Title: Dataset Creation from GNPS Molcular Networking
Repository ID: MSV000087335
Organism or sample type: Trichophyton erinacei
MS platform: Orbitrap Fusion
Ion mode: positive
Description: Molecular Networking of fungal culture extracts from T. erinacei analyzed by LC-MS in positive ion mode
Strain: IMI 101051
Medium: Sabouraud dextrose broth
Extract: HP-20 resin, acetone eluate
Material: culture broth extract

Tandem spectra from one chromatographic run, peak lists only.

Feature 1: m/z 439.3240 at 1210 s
127.1410: 4
159.1261: 4
173.1200: 4
193.1510: 4
201.1131: 4
213.1331: 4
215.1651: 4
229.2711: 4
269.2410: 10
281.2531: 5
297.2001: 7
299.2201: 5
335.3051: 4
341.3201: 12
353.2851: 29
354.2870: 6
365.2140: 5
393.3251: 4
403.2971: 7
411.1870: 4
421.3120: 100
422.2231: 19

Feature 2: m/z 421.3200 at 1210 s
199.2231: 11
201.1791: 10
211.1531: 16
225.1480: 16
251.1040: 14
253.2791: 11
265.1671: 11
281.2081: 40
283.2300: 9
291.1421: 11
293.2031: 10
297.1810: 15
311.2521: 12
323.2350: 15
335.2840: 51
337.2900: 15
347.2951: 22
365.2350: 33
366.2561: 13
379.2971: 11
403.3121: 100
404.2861: 27

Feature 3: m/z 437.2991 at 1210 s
187.1070: 5
204.1960: 5
211.0291: 5
223.2461: 9
263.2030: 5
265.2161: 5
313.2100: 7
325.1591: 5
339.1880: 8
350.2790: 8
351.2830: 11
363.4101: 5
370.0710: 8
374.1420: 6
391.1400: 5
393.2210: 7
394.1660: 5
401.3560: 9
409.2171: 12
410.1810: 8
419.2991: 100
420.2740: 23

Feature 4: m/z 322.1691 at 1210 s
209.0801: 2
237.0341: 100
238.0120: 16
254.0850: 37
255.0421: 16
256.0471: 2
266.0471: 1
304.1610: 3
305.1320: 1

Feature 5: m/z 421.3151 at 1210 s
199.1181: 10
213.0921: 15
225.2311: 9
227.1880: 13
239.1541: 29
253.1811: 12
267.2921: 11
281.2431: 30
293.1081: 10
295.1851: 13
297.2511: 20
319.2251: 9
323.1351: 15
335.2151: 49
337.2431: 12
339.2371: 10
347.1700: 9
351.1591: 10
365.2601: 22
375.2561: 11
403.2810: 100
404.2020: 23

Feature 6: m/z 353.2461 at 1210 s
109.0740: 12
158.9990: 34
171.0690: 16
199.1130: 18
200.2041: 12
211.2380: 40
213.1730: 60
223.1531: 15
227.2360: 24
237.2811: 15
243.1871: 14
253.1470: 24
265.1490: 20
267.1511: 100
268.2041: 14
271.2981: 14
283.1140: 23
293.1761: 24
306.0571: 14
324.0510: 14
335.2861: 96
336.4030: 26

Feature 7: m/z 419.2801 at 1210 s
175.0550: 12
213.2680: 9
253.2141: 10
263.0040: 9
267.3191: 12
277.2231: 17
278.1351: 9
289.2681: 9
291.1530: 13
299.1991: 11
317.2800: 10
331.2401: 10
333.2231: 12
349.1271: 18
359.2150: 9
363.1150: 9
372.9891: 18
374.2261: 17
388.2801: 9
391.1841: 47
401.2801: 100
402.1500: 28

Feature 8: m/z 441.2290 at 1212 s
130.0881: 3
144.0991: 3
159.1251: 2
168.1550: 2
169.1641: 2
170.1651: 2
183.1501: 4
198.2031: 97
199.1641: 7
200.1260: 4
238.1680: 4
242.0851: 8
254.1001: 5
310.1481: 3
312.1660: 4
324.1821: 2
373.1470: 74
374.1780: 4
385.1670: 100
386.1520: 9
424.1421: 7
425.1930: 2

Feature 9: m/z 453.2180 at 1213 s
144.0811: 15
181.0881: 7
184.0290: 7
196.1461: 56
197.0761: 8
198.1421: 17
210.1151: 28
210.9970: 6
212.1491: 16
254.0741: 34
256.0840: 9
308.1371: 9
310.1911: 14
322.1861: 31
324.2261: 9
339.1790: 56
340.1891: 17
385.1710: 100
386.1880: 15
397.1551: 83
398.1800: 19
436.1660: 13

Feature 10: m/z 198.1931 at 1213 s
106.0881: 2
129.1661: 6
130.1020: 62
131.1611: 3
142.0051: 7
143.0761: 4
144.0800: 6
154.0840: 3
156.0881: 32
157.0850: 18
158.1651: 1
168.0331: 17
169.0831: 50
170.0441: 20
181.1261: 21
182.1621: 14
183.1361: 100
184.0960: 10
193.1591: 2
194.2071: 5
195.0741: 1
196.1101: 1

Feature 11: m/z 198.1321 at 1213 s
80.9710: 1
129.0241: 3
130.1311: 66
131.0511: 5
142.0511: 7
143.1240: 3
144.1041: 4
154.0140: 2
155.0991: 3
156.1241: 28
157.1431: 20
158.1521: 3
166.1490: 1
168.1061: 15
169.0800: 52
170.0231: 29
171.0841: 8
181.1551: 14
182.1390: 7
183.1740: 100
184.1361: 15

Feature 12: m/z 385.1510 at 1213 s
130.0691: 4
144.0491: 21
170.0460: 3
226.0841: 6
240.0631: 4
242.1021: 11
254.1071: 79
255.0971: 16
256.1001: 4
268.1261: 20
269.0781: 6
271.1140: 100
272.1071: 31
273.1021: 7
283.1620: 4
311.0980: 5
312.0721: 2
328.2740: 2
340.1700: 3
367.1411: 6
368.1230: 9
369.1051: 2

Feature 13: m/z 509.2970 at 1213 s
198.1981: 7
266.1821: 4
373.1381: 11
385.1671: 8
397.2111: 2
440.4001: 2
441.2520: 100
453.2231: 35
454.0721: 2

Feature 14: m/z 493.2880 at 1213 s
143.0891: 2
209.1421: 1
227.0580: 1
275.1181: 1
287.2491: 2
291.2040: 2
293.3051: 2
317.3291: 1
421.3061: 6
439.3621: 26
456.6931: 5
457.3580: 62
474.7301: 9
475.3300: 100
476.0840: 5

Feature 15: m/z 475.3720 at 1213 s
143.0771: 3
193.1310: 2
211.1720: 2
227.0380: 2
269.1301: 2
273.2271: 2
275.2271: 2
287.2310: 4
289.1940: 2
291.2491: 3
293.1620: 2
315.1140: 2
353.2681: 3
371.2560: 4
389.2350: 2
403.4061: 2
421.2771: 13
439.3121: 65
440.2270: 18
456.4931: 7
457.3551: 100
458.3291: 11

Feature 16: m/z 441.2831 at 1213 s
130.1081: 3
144.1311: 3
159.1261: 2
168.1031: 2
169.1171: 2
170.1221: 2
182.1151: 2
183.1821: 3
186.1841: 1
198.1281: 93
199.1391: 5
200.1491: 3
238.1661: 4
242.0511: 8
254.0961: 4
310.1490: 3
312.1651: 3
324.1851: 2
373.1890: 75
385.1631: 100
386.0951: 8
424.1790: 6

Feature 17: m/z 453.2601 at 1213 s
144.0611: 17
181.1291: 7
196.1951: 62
197.1591: 7
198.1831: 14
210.1361: 29
212.1811: 20
236.1260: 7
254.1001: 37
256.1281: 10
268.1271: 6
308.1170: 8
310.1911: 17
322.1911: 31
324.2361: 12
339.1880: 54
340.1580: 14
385.1741: 100
386.1360: 11
397.1930: 91
398.1891: 16
436.1670: 12

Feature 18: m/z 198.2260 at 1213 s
130.1221: 63
131.1651: 5
142.0731: 7
143.0101: 2
144.0851: 8
154.1581: 4
155.0251: 1
156.0571: 34
157.1031: 17
168.1131: 14
169.0701: 50
170.0891: 24
171.0700: 4
181.1331: 18
182.0881: 12
183.1351: 100
184.0971: 16
190.9910: 1
193.2281: 2
194.0581: 5
196.1670: 2

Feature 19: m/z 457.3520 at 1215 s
155.0310: 2
175.1870: 3
193.1811: 3
249.1731: 3
269.2231: 2
273.2361: 3
275.1080: 2
281.1971: 2
287.2131: 7
297.3170: 2
315.2400: 3
317.2711: 3
331.1251: 2
341.3111: 3
353.3110: 7
371.2851: 13
372.2220: 2
421.3570: 22
422.2881: 5
438.4151: 3
439.3500: 100
440.2661: 17

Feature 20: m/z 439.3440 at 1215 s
201.1821: 5
203.1971: 4
213.1600: 4
215.2591: 4
269.1770: 9
271.1700: 4
273.2361: 4
281.1740: 7
293.2670: 4
297.1650: 9
335.2081: 6
337.1211: 4
341.2200: 10
351.1990: 4
353.2570: 34
354.3371: 7
365.3791: 8
367.3451: 4
379.1981: 4
403.3690: 14
421.3271: 100
422.2980: 18

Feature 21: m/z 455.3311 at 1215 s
217.0780: 4
227.2491: 6
267.2030: 5
273.2811: 6
279.2280: 4
285.1251: 9
287.1571: 4
291.2780: 4
314.3180: 5
331.3100: 4
369.3061: 21
370.1740: 8
381.1800: 7
385.2031: 4
387.1981: 5
410.0581: 10
419.2291: 20
420.2141: 13
427.3420: 7
428.2961: 6
437.2831: 100
438.2551: 33

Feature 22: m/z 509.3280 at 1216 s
198.2091: 7
266.2391: 5
310.2361: 1
373.1151: 10
374.2131: 1
385.1470: 11
397.1511: 1
441.2200: 100
442.2271: 6
453.1861: 38
454.1640: 4

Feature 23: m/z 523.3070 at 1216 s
195.1600: 57
196.0381: 9
207.0221: 33
264.8590: 8
267.0921: 55
285.1311: 80
309.3790: 8
322.1561: 15
336.3540: 10
350.1820: 10
351.0630: 9
363.2361: 12
381.0620: 9
408.1230: 9
455.1271: 34
477.1650: 9
479.3730: 10
487.3080: 21
504.5511: 29
505.3511: 100
506.1821: 27
507.0960: 8

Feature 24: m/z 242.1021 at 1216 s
117.9910: 6
125.0400: 2
130.0801: 26
131.0511: 4
169.0941: 37
170.1571: 4
182.1921: 5
186.1010: 30
187.0111: 5
197.1141: 10
197.9350: 1
199.1021: 11
213.1941: 2
214.0631: 100
215.1491: 24
225.0800: 12

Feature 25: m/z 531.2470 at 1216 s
162.1190: 13
220.1740: 30
253.9620: 10
264.2490: 15
277.0140: 12
290.0070: 10
291.0760: 32
332.1801: 25
333.1421: 100
334.1651: 76
335.0460: 6
345.9081: 9
395.2421: 6
463.2251: 47
484.2400: 6
487.2890: 7
499.2610: 11
500.4080: 6
503.3081: 29
513.3150: 40
516.2241: 15
517.4540: 8

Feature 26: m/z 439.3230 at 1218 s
145.1301: 4
147.1540: 4
187.1731: 6
201.1601: 7
215.2161: 5
217.2120: 6
231.2010: 5
241.1661: 4
269.2341: 9
283.2570: 4
297.3151: 4
299.2340: 6
335.1970: 8
341.3311: 13
353.2570: 35
354.2180: 5
365.1951: 5
369.2451: 5
379.2520: 4
403.3051: 10
421.3331: 100
422.3061: 14

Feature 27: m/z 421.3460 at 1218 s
201.1171: 17
211.1491: 16
213.1920: 21
215.2241: 19
267.2021: 21
279.1230: 26
281.2421: 62
297.2150: 19
313.2721: 15
323.2581: 14
325.2491: 16
333.2130: 17
335.2821: 73
336.3730: 23
337.2701: 14
351.3311: 33
353.1581: 17
361.2930: 26
365.2220: 38
379.3260: 19
403.2601: 100
404.3130: 43

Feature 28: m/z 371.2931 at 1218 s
145.0190: 5
147.1310: 6
149.0600: 6
150.0831: 4
189.0150: 4
200.9831: 5
201.9951: 7
211.0130: 6
213.1741: 10
215.1370: 7
225.0871: 5
231.2600: 5
243.2251: 6
281.1400: 4
283.0770: 7
285.2720: 13
287.3260: 6
298.2401: 8
301.2251: 5
335.0701: 12
353.2220: 100
354.2130: 12

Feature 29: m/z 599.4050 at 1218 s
175.1661: 30
231.0141: 10
233.0531: 100
251.2151: 10
290.0231: 7
291.1631: 81
291.9931: 6
309.2381: 26
349.2321: 52
367.1951: 38
405.2631: 5
407.2141: 31
408.4961: 5
415.2751: 6
425.3500: 48
465.1761: 9
483.2900: 18
523.1351: 5
541.2711: 37
580.2900: 12
581.3080: 22
582.5350: 9

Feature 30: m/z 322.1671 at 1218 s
209.1971: 1
237.1411: 100
238.0881: 17
251.0491: 31
252.0281: 6
254.1280: 84
255.1161: 25
256.0621: 2
266.0540: 2
269.1490: 3
304.1301: 10
305.1171: 3

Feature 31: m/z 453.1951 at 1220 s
144.0971: 13
180.9660: 8
196.2000: 54
198.0931: 17
210.1270: 27
211.1071: 7
212.1661: 16
254.0471: 23
256.0730: 7
308.1190: 8
310.2250: 14
322.1561: 31
322.9861: 7
336.1151: 8
339.2010: 41
340.1230: 12
383.2731: 10
385.1320: 100
386.1311: 22
397.1511: 79
398.1271: 21
436.1040: 13

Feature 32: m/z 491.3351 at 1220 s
155.0610: 1
191.1191: 3
238.2061: 2
265.1951: 5
267.2050: 3
283.1320: 1
285.1800: 2
289.2760: 1
293.2980: 2
351.1601: 2
357.1950: 1
387.1110: 2
392.2790: 1
405.2511: 6
419.2321: 1
437.2890: 14
444.1100: 3
455.2570: 15
461.0140: 1
472.2440: 7
473.3571: 100
474.0670: 4

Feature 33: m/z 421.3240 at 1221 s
173.1630: 20
201.2341: 18
211.1650: 19
213.1271: 21
253.2171: 26
279.2711: 17
281.2291: 29
283.2041: 12
295.1240: 11
313.2541: 15
321.2190: 11
323.1721: 17
335.2241: 63
336.2121: 21
337.2891: 12
347.3051: 13
349.2001: 12
365.2070: 26
379.3021: 27
385.2151: 11
403.3270: 100
404.1861: 34

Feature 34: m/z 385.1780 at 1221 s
130.1521: 3
144.0650: 21
144.9870: 3
226.0361: 6
239.9340: 3
242.1631: 7
254.0981: 78
255.0570: 10
256.0531: 4
268.0710: 13
269.1041: 6
271.1530: 100
272.0911: 25
273.0640: 5
283.1611: 3
285.1641: 3
311.0300: 6
328.1411: 3
340.1360: 4
357.1530: 2
367.2661: 6
368.0630: 3

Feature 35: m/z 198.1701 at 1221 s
80.9060: 3
109.0640: 1
130.1300: 60
131.0991: 4
142.0261: 11
143.0331: 6
144.0931: 7
153.9660: 2
155.1210: 1
156.0340: 18
157.0281: 25
158.0080: 2
168.1701: 25
169.0831: 66
170.1091: 20
171.0380: 13
174.0080: 1
181.2121: 14
182.0380: 7
183.1541: 100
184.0781: 19
193.1500: 1

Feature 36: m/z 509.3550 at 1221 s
229.1991: 2
247.2091: 4
265.2591: 12
375.2671: 1
388.3921: 1
405.2500: 2
415.2941: 1
433.2401: 1
437.3340: 3
455.3511: 9
472.4590: 2
473.3540: 39
474.2791: 1
490.6530: 11
491.3380: 100
492.5031: 3

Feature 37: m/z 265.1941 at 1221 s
95.0460: 4
99.0841: 2
105.1270: 2
119.0441: 2
123.0900: 1
143.0611: 12
149.0660: 5
151.0861: 3
153.0600: 2
159.1131: 6
161.0860: 32
163.0851: 7
173.0501: 3
177.2090: 4
179.0750: 2
183.1911: 7
187.2181: 7
209.0980: 2
210.1371: 1
229.2271: 57
247.1631: 100
247.9641: 6

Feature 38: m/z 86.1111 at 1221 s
57.9340: 3
68.1391: 100
69.0531: 21

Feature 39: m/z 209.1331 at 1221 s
86.1201: 60
96.0850: 8
123.0331: 9
125.0660: 11
135.1191: 5
139.0360: 9
149.1351: 18
152.9870: 6
161.9850: 5
163.0911: 18
164.0591: 89
165.0910: 12
166.1421: 13
167.1431: 10
173.1061: 5
179.1371: 7
180.2081: 36
181.1501: 61
182.1151: 11
190.1041: 8
191.1441: 100
192.1051: 40

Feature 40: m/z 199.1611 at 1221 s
68.0411: 3
79.9560: 1
86.0581: 100
87.0531: 3
98.0860: 1
113.9861: 1
115.1390: 1
128.0310: 3
136.0421: 56
136.9711: 3
143.0611: 15
143.9100: 2
153.1541: 47
154.0791: 19
154.9370: 1
167.0551: 1
168.0420: 1
171.1180: 29
172.1831: 5
181.0871: 22
181.9501: 6

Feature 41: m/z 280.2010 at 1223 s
167.1011: 55
168.0691: 7
169.0790: 4
185.0881: 9
186.0761: 1
195.0851: 100
196.0260: 13
212.1241: 16
213.1071: 18
214.0390: 2
221.1251: 13
222.1201: 2
224.0850: 45
225.0671: 8
238.0980: 4
239.0571: 1
262.1271: 29
263.1060: 9

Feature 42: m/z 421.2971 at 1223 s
201.0781: 14
211.1451: 10
239.1571: 16
253.1330: 12
255.2821: 8
267.3271: 8
281.1620: 31
295.3501: 16
297.3111: 16
311.1181: 11
313.3501: 11
321.1391: 9
323.2951: 18
335.2541: 46
337.3591: 9
361.1221: 11
365.3190: 14
379.2141: 17
393.2931: 10
402.3151: 10
403.3550: 100
404.2810: 18

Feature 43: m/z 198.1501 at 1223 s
103.0480: 7
130.0761: 36
142.1101: 7
143.1091: 5
144.8740: 3
155.1471: 7
156.0401: 21
157.1061: 28
169.1551: 43
170.1301: 22
171.1441: 27
181.1240: 13
182.1901: 17
183.1261: 100
184.1271: 21
193.2471: 13

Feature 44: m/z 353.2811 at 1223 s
157.0381: 6
159.0660: 7
171.1220: 7
185.0111: 7
187.2021: 9
199.0460: 10
203.0750: 7
211.1810: 16
213.1200: 32
233.2400: 6
239.1190: 7
251.3011: 12
253.0390: 6
265.1160: 9
267.1050: 39
281.1511: 31
283.1501: 14
309.2421: 9
325.1960: 22
335.1420: 100
336.1891: 14
348.0470: 8

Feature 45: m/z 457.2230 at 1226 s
198.1211: 11
199.0361: 2
200.1251: 1
214.1741: 2
226.0731: 1
254.1171: 4
310.0960: 1
311.1121: 1
322.2220: 2
326.1721: 2
328.1601: 4
371.1541: 10
372.1831: 2
383.1651: 12
384.1630: 3
388.2631: 1
389.1720: 29
390.1041: 3
401.2000: 25
402.1411: 4
439.2280: 100
440.1990: 22

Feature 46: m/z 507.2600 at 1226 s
196.1441: 7
198.1040: 20
208.1241: 3
236.1651: 5
254.1141: 7
264.2231: 4
266.1520: 8
308.1511: 4
310.1611: 13
311.2321: 2
371.1831: 13
383.1301: 11
437.2931: 3
438.2151: 5
439.1920: 100
440.1981: 15
451.1931: 79
452.1911: 18
479.2450: 7
480.2050: 3
489.2740: 3
490.2780: 4

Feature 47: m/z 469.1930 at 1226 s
144.1000: 7
196.1170: 4
210.0621: 8
212.1401: 9
256.0110: 6
268.0891: 4
308.1651: 4
320.1511: 4
324.1130: 4
326.1470: 4
338.0851: 3
383.1530: 5
399.1471: 4
400.0951: 3
401.1441: 19
402.1600: 5
413.1351: 19
414.1371: 4
441.1391: 5
451.2111: 100
452.1711: 32
453.1150: 3

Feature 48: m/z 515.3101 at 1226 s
209.1220: 5
210.0450: 2
221.1531: 3
251.2750: 2
263.1740: 3
329.1330: 3
341.1590: 3
344.3000: 9
361.3061: 4
389.4260: 4
401.0980: 3
402.2540: 5
417.1790: 2
427.1651: 5
430.1290: 4
431.5270: 2
468.1400: 2
479.3241: 5
487.3791: 12
497.3611: 100
498.3020: 35
499.1701: 7

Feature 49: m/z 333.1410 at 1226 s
118.0171: 6
119.0341: 3
136.0240: 1
150.0010: 5
161.0731: 18
162.0050: 100
162.9951: 10
277.0121: 6
289.1320: 1
290.1741: 24
291.0911: 4
305.0560: 2
318.1220: 3
319.0620: 1

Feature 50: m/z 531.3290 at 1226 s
194.1081: 4
217.1710: 7
270.3000: 4
272.1511: 5
291.2711: 11
308.8630: 4
359.2801: 10
359.9960: 10
362.1761: 8
413.2400: 5
419.1380: 6
441.3110: 4
454.0740: 7
473.3390: 5
477.3621: 4
486.4110: 4
494.9210: 8
496.2580: 6
501.2940: 7
504.0230: 4
513.3270: 100
514.2971: 56

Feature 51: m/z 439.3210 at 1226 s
198.1151: 15
199.1411: 11
201.1990: 6
242.1000: 8
243.2401: 6
269.1051: 9
299.2921: 8
310.1490: 20
311.1951: 14
335.3591: 7
341.2710: 8
353.3011: 30
368.8371: 6
371.1750: 22
372.1121: 8
383.1541: 30
384.1440: 22
403.3451: 9
411.2511: 13
412.2171: 12
421.3971: 100
422.3841: 15

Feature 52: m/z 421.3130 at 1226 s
149.1850: 17
213.0351: 31
225.1841: 14
237.1431: 13
239.1211: 13
240.2550: 11
253.1111: 15
255.1810: 20
265.1571: 10
267.1400: 22
281.0840: 25
297.3331: 17
307.1050: 12
323.2730: 34
327.2960: 10
333.1270: 13
335.1790: 100
336.1971: 30
351.3331: 15
365.2080: 13
378.1651: 19
403.2810: 89

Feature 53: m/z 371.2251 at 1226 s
130.0801: 56
157.1601: 8
183.0481: 9
200.1110: 7
201.0800: 17
209.1861: 7
240.0111: 26
242.1111: 64
242.9130: 12
246.1081: 7
247.0361: 15
254.0331: 11
255.0100: 14
257.0571: 15
259.1861: 17
297.9560: 9
299.2711: 12
335.2411: 11
343.2740: 56
344.0781: 33
353.2631: 100
354.3000: 12

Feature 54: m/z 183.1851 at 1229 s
70.0711: 6
86.0870: 1
98.0970: 1
127.1021: 12
138.1171: 87
139.1401: 7
155.1321: 100
156.1230: 7

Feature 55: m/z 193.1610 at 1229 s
70.0071: 34
87.0620: 5
95.0190: 4
105.0411: 29
109.0871: 4
119.1001: 6
121.1451: 6
133.1400: 13
135.0931: 6
137.1111: 7
138.0561: 11
147.1651: 6
149.1180: 4
150.1740: 4
151.0841: 9
152.0340: 18
164.1691: 11
165.0501: 32
166.1020: 34
175.1620: 100
179.0351: 5
189.1611: 6

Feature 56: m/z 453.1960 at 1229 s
144.1601: 13
181.0261: 10
196.1651: 77
198.1581: 23
210.1571: 22
212.1611: 24
254.1631: 58
255.0830: 28
256.0651: 16
308.1291: 11
310.1270: 23
322.1561: 30
323.1670: 12
324.1150: 17
339.1701: 80
340.1190: 24
385.2341: 100
386.1390: 26
397.1060: 98
398.0991: 29
424.2581: 18
436.1750: 18

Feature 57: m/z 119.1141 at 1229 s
78.9740: 3
91.0631: 100
91.9781: 2
103.0440: 2

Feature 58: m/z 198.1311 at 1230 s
70.0320: 63
81.1041: 24
82.9530: 27
107.0481: 35
110.0481: 21
110.9830: 27
118.0350: 20
124.0590: 24
126.1661: 23
129.0381: 73
132.0000: 26
134.1040: 26
138.0121: 20
150.1361: 28
154.0671: 100
155.0981: 19
168.1391: 47
169.0720: 42
169.9261: 31
171.1620: 20
178.9830: 21
180.1351: 46

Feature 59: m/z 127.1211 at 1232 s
70.1011: 14
70.9921: 13
82.0141: 46
98.0001: 7
99.1031: 100
100.0961: 3
109.0810: 2

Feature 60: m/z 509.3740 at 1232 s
247.1491: 1
265.1871: 3
321.0781: 1
349.1230: 1
367.2961: 1
419.3640: 2
437.3420: 8
455.2991: 23
456.1761: 2
473.3510: 64
474.3251: 2
491.3670: 100
492.2821: 3
